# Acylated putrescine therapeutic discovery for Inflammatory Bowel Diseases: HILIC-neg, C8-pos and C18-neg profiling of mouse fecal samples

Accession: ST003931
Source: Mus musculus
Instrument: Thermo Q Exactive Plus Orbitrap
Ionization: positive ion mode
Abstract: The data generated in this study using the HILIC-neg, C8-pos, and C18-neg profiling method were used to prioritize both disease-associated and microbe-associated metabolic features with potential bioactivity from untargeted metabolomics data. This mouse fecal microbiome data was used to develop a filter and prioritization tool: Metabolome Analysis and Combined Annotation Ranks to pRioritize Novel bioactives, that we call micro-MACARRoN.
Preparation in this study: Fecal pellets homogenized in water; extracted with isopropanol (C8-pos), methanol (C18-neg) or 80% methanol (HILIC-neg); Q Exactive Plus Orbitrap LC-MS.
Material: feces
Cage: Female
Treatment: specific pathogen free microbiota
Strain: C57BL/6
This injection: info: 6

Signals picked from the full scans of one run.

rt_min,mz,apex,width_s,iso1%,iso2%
4.00,688.483,1.8e7,4,39,9
4.00,946.527,2.8e6,3,54,20
4.01,419.298,2.1e6,4,45,-
4.01,732.509,1.8e6,3,-,-
4.02,357.278,1.3e7,6,29,-
4.02,277.179,2.3e6,4,17,-
4.02,441.311,2.3e6,3,48,-
4.02,302.305,2.0e7,6,19,2
4.02,801.583,2.3e6,6,46,13
4.02,463.324,2.0e6,3,49,-
4.04,370.295,2.3e6,5,26,-
4.04,284.222,3.2e6,6,-,-
4.05,440.336,2.8e6,10,-,-
4.05,279.159,1.2e7,5,-,-
4.07,426.321,6.6e8,3,27,4
4.07,834.608,2.3e8,3,54,16
4.07,817.582,1.8e8,3,53,16
4.07,373.273,1.1e8,3,27,3
4.07,839.563,9.2e7,3,55,16
4.07,355.263,8.8e7,3,27,3
4.07,467.347,1.1e7,3,30,6
4.07,799.571,9.3e6,3,56,-
4.07,855.531,4.2e6,3,55,21
4.07,258.279,3.6e6,8,18,-
4.07,375.289,3.1e6,4,25,-
4.07,647.508,1.9e6,2,31,-
4.09,482.329,1.9e7,3,29,5
4.09,907.643,2.8e6,2,45,19
4.09,382.279,2.6e6,3,42,-
4.09,280.162,2.3e6,5,-,-
4.09,912.598,1.9e6,3,59,21
4.09,373.766,2.2e6,4,-,-
4.10,316.321,1.3e7,9,21,3
4.10,746.525,9.2e6,5,36,-
4.10,492.345,2.7e6,3,50,-
4.11,470.332,2.8e6,3,47,-
4.11,448.318,2.3e6,4,57,-
4.13,328.321,4.2e6,7,24,-
4.15,267.172,2.4e6,5,16,-
4.19,236.071,6.3e6,18,-,-
